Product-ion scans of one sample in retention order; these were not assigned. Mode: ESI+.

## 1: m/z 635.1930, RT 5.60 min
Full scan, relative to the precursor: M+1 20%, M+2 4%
176.038 / 94 | 329.089 / 999 | 351.022 / 20 | 440.131 / 28 | 462.069 / 20 | 482.137 / 794

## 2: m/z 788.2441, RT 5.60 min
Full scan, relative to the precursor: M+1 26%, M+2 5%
176.036 / 46 | 176.045 / 23 | 329.097 / 166 | 399.118 / 23 | 482.134 / 999 | 635.194 / 156 | 637.047 / 23 | 726.084 / 23 | 746.203 / 35

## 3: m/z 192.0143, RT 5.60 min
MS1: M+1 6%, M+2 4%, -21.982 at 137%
192.104 / 999

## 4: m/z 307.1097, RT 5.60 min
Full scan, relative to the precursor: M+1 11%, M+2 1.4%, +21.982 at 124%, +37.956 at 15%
62.982 / 21 | 86.990 / 157 | 134.016 / 999 | 136.049 / 65 | 143.007 / 41 | 154.056 / 27 | 158.034 / 163 | 176.040 / 902

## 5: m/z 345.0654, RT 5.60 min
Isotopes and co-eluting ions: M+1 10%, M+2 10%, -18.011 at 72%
78.955 / 50 | 86.994 / 99 | 102.963 / 50 | 134.018 / 249 | 149.990 / 356 | 158.030 / 99 | 173.999 / 99 | 176.044 / 284 | 192.014 / 999 | 192.104 / 99

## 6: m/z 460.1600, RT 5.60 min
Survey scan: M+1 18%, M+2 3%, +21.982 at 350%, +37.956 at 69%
134.018 / 23 | 176.042 / 999 | 287.075 / 32 | 311.085 / 35 | 329.089 / 512

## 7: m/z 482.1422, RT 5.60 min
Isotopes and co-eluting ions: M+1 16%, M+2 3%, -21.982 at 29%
134.016 / 72 | 176.040 / 999 | 287.080 / 29 | 311.075 / 26 | 329.092 / 920

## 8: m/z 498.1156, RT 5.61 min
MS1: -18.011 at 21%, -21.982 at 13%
149.990 / 29 | 154.058 / 58 | 176.040 / 585 | 176.068 / 29 | 192.011 / 999 | 287.058 / 58 | 287.077 / 58 | 307.105 / 58 | 329.087 / 440 | 345.066 / 563

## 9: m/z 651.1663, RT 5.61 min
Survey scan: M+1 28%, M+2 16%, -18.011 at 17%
176.036 / 57 | 176.055 / 28 | 192.018 / 182 | 303.041 / 28 | 329.087 / 430 | 345.066 / 999 | 398.086 / 43 | 482.143 / 622 | 498.114 / 322 | 651.159 / 43

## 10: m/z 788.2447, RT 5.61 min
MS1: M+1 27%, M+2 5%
329.089 / 147 | 482.140 / 999 | 635.194 / 120 | 788.255 / 139

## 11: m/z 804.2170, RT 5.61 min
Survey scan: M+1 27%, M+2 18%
192.011 / 71 | 329.092 / 97 | 345.074 / 177 | 482.137 / 368 | 498.124 / 999 | 635.194 / 218 | 635.243 / 53 | 651.137 / 88 | 651.195 / 88 | 804.219 / 186

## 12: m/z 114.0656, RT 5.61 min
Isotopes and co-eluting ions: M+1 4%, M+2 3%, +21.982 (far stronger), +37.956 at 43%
44.048 / 999

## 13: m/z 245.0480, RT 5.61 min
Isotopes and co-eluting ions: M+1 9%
132.070 / 22 | 134.019 / 999

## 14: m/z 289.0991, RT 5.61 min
90.053 / 475 | 114.056 / 58 | 132.076 / 999 | 134.024 / 174 | 158.127 / 116 | 176.040 / 174 | 178.046 / 58

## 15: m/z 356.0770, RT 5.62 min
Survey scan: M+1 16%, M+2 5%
134.019 / 999 | 245.041 / 31 | 245.056 / 31

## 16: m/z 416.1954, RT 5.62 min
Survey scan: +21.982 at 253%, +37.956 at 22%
136.049 / 438 | 154.058 / 999 | 176.038 / 24

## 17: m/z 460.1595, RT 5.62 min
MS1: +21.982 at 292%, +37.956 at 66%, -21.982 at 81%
134.018 / 54 | 176.038 / 999 | 287.068 / 38 | 311.065 / 31 | 311.078 / 21 | 329.089 / 515

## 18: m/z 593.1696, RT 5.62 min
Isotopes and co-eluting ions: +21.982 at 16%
154.060 / 116 | 176.036 / 470 | 176.051 / 77 | 287.080 / 77 | 311.085 / 77 | 329.084 / 999 | 393.035 / 77 | 440.119 / 329 | 482.143 / 770 | 531.094 / 193

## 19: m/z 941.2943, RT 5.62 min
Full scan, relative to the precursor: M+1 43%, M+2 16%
329.097 / 93 | 482.143 / 132 | 633.201 / 30 | 633.222 / 20 | 635.208 / 999 | 788.220 / 202 | 821.233 / 20 | 899.249 / 30 | 899.274 / 20 | 941.287 / 550

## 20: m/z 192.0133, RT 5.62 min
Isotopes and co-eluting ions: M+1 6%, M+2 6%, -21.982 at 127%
147.094 / 999

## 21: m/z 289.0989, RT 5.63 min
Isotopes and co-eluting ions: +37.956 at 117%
134.014 / 400 | 136.049 / 999 | 154.061 / 599 | 158.027 / 400 | 176.023 / 200 | 176.045 / 599 | 177.037 / 200

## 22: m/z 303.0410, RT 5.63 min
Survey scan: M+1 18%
128.947 / 333 | 134.011 / 333 | 134.023 / 333 | 149.985 / 333 | 172.034 / 333 | 192.011 / 333 | 192.022 / 999

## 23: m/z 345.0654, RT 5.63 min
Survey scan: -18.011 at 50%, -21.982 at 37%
102.963 / 92 | 134.016 / 92 | 149.997 / 241 | 151.991 / 46 | 158.034 / 46 | 176.034 / 183 | 192.013 / 999

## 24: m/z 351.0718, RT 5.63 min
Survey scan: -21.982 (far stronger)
86.994 / 123 | 104.991 / 308 | 128.954 / 999 | 131.998 / 123 | 134.014 / 185 | 136.046 / 185 | 155.997 / 185 | 176.042 / 246 | 198.017 / 246 | 198.025 / 246

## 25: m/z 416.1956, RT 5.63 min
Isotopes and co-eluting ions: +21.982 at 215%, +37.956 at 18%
136.051 / 381 | 154.056 / 999

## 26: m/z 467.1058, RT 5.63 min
134.019 / 999 | 136.041 / 133 | 154.058 / 199 | 176.038 / 66 | 245.052 / 715 | 287.056 / 66 | 336.093 / 66 | 356.077 / 443

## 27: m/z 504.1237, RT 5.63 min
128.954 / 945 | 136.054 / 378 | 154.054 / 567 | 176.030 / 378 | 176.042 / 567 | 176.049 / 756 | 329.097 / 756 | 334.056 / 567 | 393.019 / 567 | 393.041 / 999

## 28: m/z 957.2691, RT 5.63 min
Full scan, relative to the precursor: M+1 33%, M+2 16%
345.061 / 93 | 482.152 / 156 | 498.130 / 93 | 635.172 / 276 | 635.197 / 271 | 651.177 / 999 | 788.224 / 225 | 788.255 / 231 | 804.199 / 93 | 957.280 / 418

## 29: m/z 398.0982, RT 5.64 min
86.991 / 26 | 134.019 / 386 | 158.025 / 26 | 158.039 / 26 | 176.040 / 999 | 287.070 / 150 | 287.085 / 26 | 287.087 / 38

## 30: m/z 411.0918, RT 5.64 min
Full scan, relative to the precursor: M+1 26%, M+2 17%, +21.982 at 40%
128.949 / 159 | 134.016 / 265 | 174.008 / 53 | 176.042 / 999 | 256.006 / 53 | 285.031 / 53 | 287.042 / 53 | 329.092 / 159 | 329.115 / 106

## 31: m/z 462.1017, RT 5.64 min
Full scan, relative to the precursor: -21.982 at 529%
128.955 / 999 | 134.019 / 591 | 154.063 / 236 | 176.038 / 355 | 177.035 / 236 | 178.037 / 236 | 198.023 / 355 | 334.041 / 355 | 351.012 / 355 | 351.072 / 355

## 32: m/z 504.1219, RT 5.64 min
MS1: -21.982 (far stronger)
128.950 / 999 | 136.054 / 599 | 154.048 / 400 | 176.042 / 999 | 281.993 / 400 | 329.079 / 400 | 329.089 / 799 | 351.072 / 599 | 393.030 / 799 | 393.055 / 599

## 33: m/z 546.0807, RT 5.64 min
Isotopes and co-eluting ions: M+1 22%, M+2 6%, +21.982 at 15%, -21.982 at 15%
128.955 / 552 | 136.051 / 184 | 154.048 / 368 | 176.032 / 184 | 329.089 / 552 | 393.047 / 368 | 435.043 / 920 | 435.063 / 999 | 435.078 / 368 | 482.137 / 368

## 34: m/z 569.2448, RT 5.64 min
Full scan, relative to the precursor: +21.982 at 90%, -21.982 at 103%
154.060 / 88 | 176.038 / 492 | 287.056 / 88 | 289.086 / 88 | 289.110 / 44 | 307.113 / 999 | 329.092 / 132 | 330.074 / 44 | 398.097 / 301 | 415.011 / 44

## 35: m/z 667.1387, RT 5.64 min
154.060 / 123 | 192.024 / 492 | 207.991 / 369 | 329.094 / 246 | 345.071 / 879 | 361.044 / 999 | 482.125 / 246 | 482.146 / 246 | 498.114 / 949 | 498.136 / 489

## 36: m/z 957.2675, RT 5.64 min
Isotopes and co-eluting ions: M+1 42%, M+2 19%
482.134 / 162 | 482.152 / 162 | 498.124 / 202 | 635.176 / 230 | 651.188 / 999 | 788.224 / 234 | 788.279 / 161 | 788.307 / 161 | 804.211 / 202 | 957.271 / 655

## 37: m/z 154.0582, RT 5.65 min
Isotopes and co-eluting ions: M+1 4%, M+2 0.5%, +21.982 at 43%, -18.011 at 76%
136.049 / 999

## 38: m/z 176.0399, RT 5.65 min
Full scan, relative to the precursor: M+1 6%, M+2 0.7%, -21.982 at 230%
62.983 / 599 | 86.994 / 999 | 94.037 / 200 | 134.015 / 400 | 142.997 / 200

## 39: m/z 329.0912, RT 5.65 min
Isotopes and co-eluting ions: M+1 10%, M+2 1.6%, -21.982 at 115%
86.995 / 68 | 134.019 / 550 | 136.047 / 37 | 158.030 / 132 | 176.040 / 999

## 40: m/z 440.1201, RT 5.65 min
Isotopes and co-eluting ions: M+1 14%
128.947 / 40 | 134.023 / 136 | 176.044 / 999 | 177.044 / 79 | 178.046 / 40 | 285.034 / 40 | 285.048 / 59 | 287.054 / 59 | 287.070 / 99 | 329.092 / 496

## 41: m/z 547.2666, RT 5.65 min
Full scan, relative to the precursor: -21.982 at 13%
128.939 / 46 | 128.954 / 92 | 136.044 / 92 | 154.056 / 999 | 285.131 / 491 | 287.068 / 46 | 307.098 / 92 | 325.013 / 46 | 351.009 / 46 | 394.025 / 46

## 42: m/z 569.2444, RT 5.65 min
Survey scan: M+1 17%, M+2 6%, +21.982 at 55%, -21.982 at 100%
136.047 / 79 | 154.053 / 158 | 176.047 / 851 | 285.119 / 79 | 289.102 / 158 | 307.105 / 999 | 329.074 / 158 | 329.092 / 158 | 398.080 / 158 | 458.096 / 158

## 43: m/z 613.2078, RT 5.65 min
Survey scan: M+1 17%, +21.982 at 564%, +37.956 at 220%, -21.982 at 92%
132.078 / 238 | 136.047 / 238 | 154.054 / 594 | 192.016 / 238 | 279.979 / 238 | 285.121 / 999 | 307.108 / 238 | 329.097 / 939 | 391.002 / 357 | 482.131 / 911

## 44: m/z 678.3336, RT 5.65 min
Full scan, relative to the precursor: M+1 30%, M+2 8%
132.070 / 49 | 134.019 / 97 | 154.054 / 146 | 154.072 / 49 | 176.040 / 49 | 192.020 / 49 | 285.131 / 999 | 286.114 / 49 | 416.203 / 370 | 416.223 / 146

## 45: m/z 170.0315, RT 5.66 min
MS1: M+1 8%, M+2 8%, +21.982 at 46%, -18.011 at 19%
170.115 / 999

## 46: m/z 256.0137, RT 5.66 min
62.977 / 500 | 62.987 / 500 | 69.068 / 250 | 123.048 / 250 | 123.062 / 250 | 124.054 / 500 | 124.067 / 250 | 134.018 / 999 | 134.026 / 749 | 144.924 / 500

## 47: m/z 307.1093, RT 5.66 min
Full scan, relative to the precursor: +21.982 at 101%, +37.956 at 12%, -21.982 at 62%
62.982 / 35 | 86.993 / 73 | 134.016 / 727 | 136.043 / 46 | 136.056 / 46 | 143.003 / 23 | 154.056 / 23 | 158.030 / 194 | 176.042 / 999

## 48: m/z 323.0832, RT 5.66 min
128.947 / 400 | 134.021 / 200 | 149.990 / 400 | 149.997 / 200 | 162.100 / 200 | 176.042 / 400 | 192.017 / 999 | 192.098 / 200 | 199.033 / 200 | 257.061 / 200

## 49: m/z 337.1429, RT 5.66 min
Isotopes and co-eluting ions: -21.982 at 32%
125.017 / 999 | 134.016 / 500 | 166.975 / 166 | 176.032 / 666 | 184.087 / 500 | 226.032 / 166 | 226.053 / 166

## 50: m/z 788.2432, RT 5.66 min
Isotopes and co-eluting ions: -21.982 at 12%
176.044 / 312 | 329.072 / 156 | 329.105 / 312 | 482.140 / 999 | 615.098 / 156 | 635.205 / 156 | 707.257 / 312 | 707.305 / 312 | 707.758 / 156 | 707.814 / 156

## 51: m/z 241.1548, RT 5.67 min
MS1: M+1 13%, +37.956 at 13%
58.065 / 368 | 62.979 / 184 | 84.079 / 368 | 98.973 / 184 | 196.106 / 368 | 241.157 / 999

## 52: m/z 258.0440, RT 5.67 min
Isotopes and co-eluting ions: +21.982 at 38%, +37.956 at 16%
62.984 / 109 | 86.993 / 218 | 97.032 / 109 | 113.052 / 54 | 134.018 / 999 | 143.000 / 54 | 158.025 / 164 | 169.039 / 54 | 176.036 / 487 | 176.046 / 330

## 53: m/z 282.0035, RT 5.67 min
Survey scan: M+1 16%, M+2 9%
128.557 / 88 | 128.958 / 999

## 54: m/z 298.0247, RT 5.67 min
128.942 / 45 | 134.021 / 999 | 144.927 / 89 | 155.997 / 45 | 176.023 / 45 | 193.097 / 45 | 198.021 / 89 | 239.125 / 45

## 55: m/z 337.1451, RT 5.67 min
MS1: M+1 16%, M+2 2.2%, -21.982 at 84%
104.991 / 45 | 125.025 / 999 | 134.019 / 225 | 158.020 / 45 | 158.036 / 45 | 176.040 / 310 | 184.097 / 560 | 206.050 / 45 | 226.039 / 45

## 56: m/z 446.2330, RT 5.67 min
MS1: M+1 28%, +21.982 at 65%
125.022 / 317 | 128.949 / 190 | 134.013 / 63 | 134.026 / 127 | 154.056 / 127 | 176.031 / 253 | 176.046 / 190 | 184.099 / 999 | 329.079 / 127 | 335.082 / 127

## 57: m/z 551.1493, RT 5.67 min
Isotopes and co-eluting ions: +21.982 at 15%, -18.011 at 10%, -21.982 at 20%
154.060 / 250 | 176.034 / 749 | 176.046 / 250 | 245.043 / 250 | 287.063 / 250 | 329.090 / 999 | 329.107 / 500 | 356.071 / 250 | 440.137 / 500 | 440.146 / 250

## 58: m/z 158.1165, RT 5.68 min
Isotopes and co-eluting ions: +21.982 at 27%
58.066 / 999 | 70.062 / 333 | 72.078 / 333 | 84.080 / 999 | 112.057 / 333 | 116.064 / 333 | 158.115 / 999

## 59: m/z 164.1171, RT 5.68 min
43.016 / 177 | 44.050 / 177 | 62.980 / 999 | 85.025 / 354 | 87.031 / 354 | 87.041 / 177 | 105.051 / 354 | 164.115 / 177

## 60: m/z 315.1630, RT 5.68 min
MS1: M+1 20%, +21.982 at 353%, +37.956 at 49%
125.017 / 999 | 128.947 / 116 | 134.014 / 58 | 162.023 / 58 | 176.042 / 116 | 184.097 / 382

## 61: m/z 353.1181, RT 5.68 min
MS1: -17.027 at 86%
104.989 / 500 | 125.014 / 500 | 128.952 / 999 | 136.046 / 500 | 140.986 / 500 | 149.990 / 500 | 162.021 / 500 | 184.093 / 999 | 184.100 / 500 | 200.069 / 999

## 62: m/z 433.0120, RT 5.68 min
104.992 / 999 | 128.954 / 928 | 170.031 / 90 | 186.995 / 997 | 268.993 / 180 | 269.002 / 90 | 320.967 / 90 | 329.008 / 90 | 348.998 / 90

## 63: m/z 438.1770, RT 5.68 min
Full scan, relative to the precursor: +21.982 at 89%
128.950 / 79 | 134.011 / 79 | 134.018 / 157 | 136.041 / 79 | 154.056 / 79 | 176.040 / 999 | 192.007 / 79 | 245.048 / 157 | 287.947 / 157 | 350.051 / 157

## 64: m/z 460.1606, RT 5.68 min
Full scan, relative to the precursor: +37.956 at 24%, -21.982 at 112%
176.038 / 999 | 329.066 / 83 | 329.097 / 248 | 329.115 / 165

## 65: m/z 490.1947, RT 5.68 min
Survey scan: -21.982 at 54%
125.028 / 500 | 176.029 / 250 | 176.042 / 500 | 184.083 / 749 | 184.097 / 999 | 300.064 / 250 | 329.102 / 250 | 345.928 / 250 | 379.005 / 250 | 379.049 / 250

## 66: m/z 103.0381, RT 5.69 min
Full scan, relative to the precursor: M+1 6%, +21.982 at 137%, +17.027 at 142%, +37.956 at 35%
44.047 / 999

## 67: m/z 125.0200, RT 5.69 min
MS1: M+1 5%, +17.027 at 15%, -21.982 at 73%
109.074 / 999

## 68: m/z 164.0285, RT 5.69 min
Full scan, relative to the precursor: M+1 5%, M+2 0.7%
43.016 / 91 | 44.019 / 91 | 60.081 / 136 | 62.980 / 999 | 85.021 / 91 | 86.033 / 182 | 87.032 / 182 | 102.094 / 91 | 105.044 / 182 | 120.000 / 91

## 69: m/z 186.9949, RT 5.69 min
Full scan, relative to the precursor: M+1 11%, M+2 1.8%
104.988 / 999

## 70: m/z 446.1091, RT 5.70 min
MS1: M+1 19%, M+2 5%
120.004 / 127 | 164.027 / 999 | 184.097 / 94 | 261.046 / 56 | 305.060 / 189

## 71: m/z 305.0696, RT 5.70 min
62.982 / 130 | 120.001 / 525 | 164.031 / 999

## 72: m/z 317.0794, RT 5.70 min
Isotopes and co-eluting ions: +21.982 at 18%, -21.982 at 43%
119.992 / 500 | 120.000 / 500 | 134.016 / 999 | 158.025 / 250 | 158.036 / 250 | 164.020 / 500 | 164.027 / 999 | 176.038 / 999 | 176.049 / 250

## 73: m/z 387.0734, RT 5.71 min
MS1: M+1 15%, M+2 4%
62.976 / 24 | 120.004 / 187 | 141.982 / 24 | 164.031 / 999 | 183.994 / 48 | 184.011 / 24 | 184.091 / 24 | 238.990 / 48 | 305.070 / 48

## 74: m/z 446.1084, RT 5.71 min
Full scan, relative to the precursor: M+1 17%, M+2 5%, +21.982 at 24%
119.998 / 69 | 164.029 / 999 | 305.070 / 225

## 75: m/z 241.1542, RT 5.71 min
58.063 / 666 | 58.071 / 333 | 70.061 / 333 | 72.081 / 333 | 84.070 / 333 | 84.085 / 999 | 128.098 / 333 | 196.100 / 666

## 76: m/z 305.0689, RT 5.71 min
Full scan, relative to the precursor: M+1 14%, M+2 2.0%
62.981 / 147 | 120.000 / 544 | 164.029 / 999

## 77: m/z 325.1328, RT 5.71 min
62.981 / 86 | 119.998 / 86 | 125.023 / 999 | 164.023 / 86 | 178.035 / 86 | 184.082 / 171 | 184.093 / 342

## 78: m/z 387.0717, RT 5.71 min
62.985 / 32 | 120.004 / 249 | 164.031 / 999 | 283.004 / 64 | 305.053 / 32

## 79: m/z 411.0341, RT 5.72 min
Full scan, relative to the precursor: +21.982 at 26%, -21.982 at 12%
128.954 / 999 | 164.031 / 130 | 215.007 / 130 | 237.988 / 130 | 260.978 / 391 | 260.990 / 130 | 305.016 / 987 | 305.035 / 130 | 349.029 / 130

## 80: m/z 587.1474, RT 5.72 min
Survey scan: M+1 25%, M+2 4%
164.027 / 213 | 305.075 / 346 | 402.071 / 27 | 402.088 / 27 | 446.107 / 999 | 468.103 / 27

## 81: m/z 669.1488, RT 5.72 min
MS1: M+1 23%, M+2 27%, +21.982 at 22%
164.032 / 146 | 305.067 / 288 | 305.080 / 110 | 387.072 / 182 | 446.104 / 999 | 468.106 / 73 | 565.080 / 73 | 565.100 / 146 | 587.165 / 208 | 609.159 / 146

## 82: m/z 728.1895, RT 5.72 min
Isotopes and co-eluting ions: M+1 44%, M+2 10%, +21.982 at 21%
164.027 / 56 | 305.067 / 91 | 402.094 / 28 | 444.745 / 28 | 446.107 / 999 | 565.100 / 28 | 587.087 / 28 | 587.127 / 188 | 587.165 / 148 | 609.139 / 80

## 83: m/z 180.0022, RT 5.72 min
78.957 / 999

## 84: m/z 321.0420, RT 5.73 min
120.005 / 192 | 164.031 / 383 | 179.998 / 999 | 180.011 / 575

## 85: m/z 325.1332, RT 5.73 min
125.019 / 880 | 164.022 / 111 | 184.091 / 999

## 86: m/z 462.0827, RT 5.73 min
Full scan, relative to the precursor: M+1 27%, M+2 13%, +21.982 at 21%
135.974 / 34 | 147.065 / 34 | 164.031 / 182 | 180.000 / 999 | 232.974 / 34 | 305.070 / 68 | 321.031 / 102 | 321.053 / 68 | 330.013 / 68 | 341.004 / 68

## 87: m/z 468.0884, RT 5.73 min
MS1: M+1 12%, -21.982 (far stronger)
120.000 / 69 | 141.987 / 138 | 164.027 / 138 | 238.997 / 842 | 283.026 / 277 | 312.021 / 138 | 327.038 / 138 | 327.064 / 207 | 336.016 / 999 | 380.027 / 138

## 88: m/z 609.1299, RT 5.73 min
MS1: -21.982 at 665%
327.064 / 529 | 380.032 / 705 | 424.075 / 877 | 433.041 / 999 | 468.100 / 991 | 477.063 / 529 | 521.074 / 529 | 565.111 / 705 | 565.124 / 529 | 609.129 / 529

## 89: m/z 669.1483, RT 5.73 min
164.029 / 89 | 305.072 / 201 | 387.086 / 211 | 424.055 / 59 | 446.110 / 999 | 565.070 / 89 | 565.100 / 89 | 587.124 / 147 | 587.172 / 307 | 609.153 / 118

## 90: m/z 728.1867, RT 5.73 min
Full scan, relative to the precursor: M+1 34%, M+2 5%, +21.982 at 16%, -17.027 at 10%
164.029 / 37 | 305.060 / 104 | 446.110 / 999 | 521.083 / 25 | 587.169 / 218 | 609.083 / 25 | 609.142 / 73 | 609.167 / 37 | 728.184 / 213

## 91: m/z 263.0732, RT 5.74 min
44.051 / 79 | 60.052 / 26 | 86.063 / 26 | 90.056 / 475 | 98.054 / 26 | 114.055 / 26 | 115.043 / 26 | 132.079 / 999 | 186.083 / 26 | 246.123 / 79

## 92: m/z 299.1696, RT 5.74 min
95.066 / 149 | 123.083 / 149 | 133.074 / 446 | 136.056 / 298 | 136.066 / 298 | 150.105 / 999 | 153.971 / 595 | 153.976 / 595 | 167.132 / 446 | 211.002 / 149

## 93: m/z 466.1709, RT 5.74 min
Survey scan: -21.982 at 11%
125.022 / 510 | 136.041 / 275 | 154.058 / 275 | 164.023 / 110 | 173.021 / 55 | 184.101 / 999 | 288.021 / 55 | 305.058 / 55 | 335.108 / 220 | 466.168 / 110

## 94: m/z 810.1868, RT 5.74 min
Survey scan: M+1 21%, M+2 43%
446.098 / 602 | 528.113 / 401 | 587.148 / 999 | 669.154 / 602 | 728.180 / 602 | 728.211 / 602 | 750.140 / 602 | 750.178 / 803 | 750.197 / 602 | 810.193 / 602

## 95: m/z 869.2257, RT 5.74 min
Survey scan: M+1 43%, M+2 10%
446.101 / 265 | 446.133 / 158 | 587.148 / 528 | 728.158 / 400 | 728.203 / 344 | 728.245 / 63 | 750.163 / 271 | 750.213 / 95 | 750.240 / 64 | 869.236 / 999

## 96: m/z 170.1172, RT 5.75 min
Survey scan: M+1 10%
82.063 / 333 | 83.060 / 999 | 84.076 / 333 | 84.087 / 666 | 96.066 / 333 | 96.081 / 333 | 110.057 / 333 | 124.084 / 666 | 128.073 / 999

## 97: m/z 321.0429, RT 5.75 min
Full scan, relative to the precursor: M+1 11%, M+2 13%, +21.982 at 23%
62.977 / 200 | 120.008 / 400 | 135.969 / 200 | 164.034 / 400 | 180.002 / 999

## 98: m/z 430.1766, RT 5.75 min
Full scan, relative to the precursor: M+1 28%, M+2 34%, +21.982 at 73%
120.000 / 200 | 164.029 / 200 | 226.070 / 400 | 227.103 / 999 | 228.150 / 200 | 244.079 / 200 | 302.132 / 200 | 331.109 / 999 | 331.137 / 200

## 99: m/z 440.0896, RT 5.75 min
164.018 / 250 | 164.031 / 500 | 232.977 / 500 | 232.992 / 749 | 276.999 / 999 | 277.020 / 749 | 307.995 / 500 | 308.032 / 749 | 321.026 / 500 | 352.034 / 500

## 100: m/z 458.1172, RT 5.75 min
120.005 / 144 | 164.029 / 999 | 175.120 / 144 | 176.038 / 577 | 210.043 / 144 | 294.979 / 433 | 294.998 / 288 | 317.068 / 288 | 317.088 / 577 | 339.001 / 288

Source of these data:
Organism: Homo sapiens
Acquired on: ABI Sciex 6600 TripleTOF
This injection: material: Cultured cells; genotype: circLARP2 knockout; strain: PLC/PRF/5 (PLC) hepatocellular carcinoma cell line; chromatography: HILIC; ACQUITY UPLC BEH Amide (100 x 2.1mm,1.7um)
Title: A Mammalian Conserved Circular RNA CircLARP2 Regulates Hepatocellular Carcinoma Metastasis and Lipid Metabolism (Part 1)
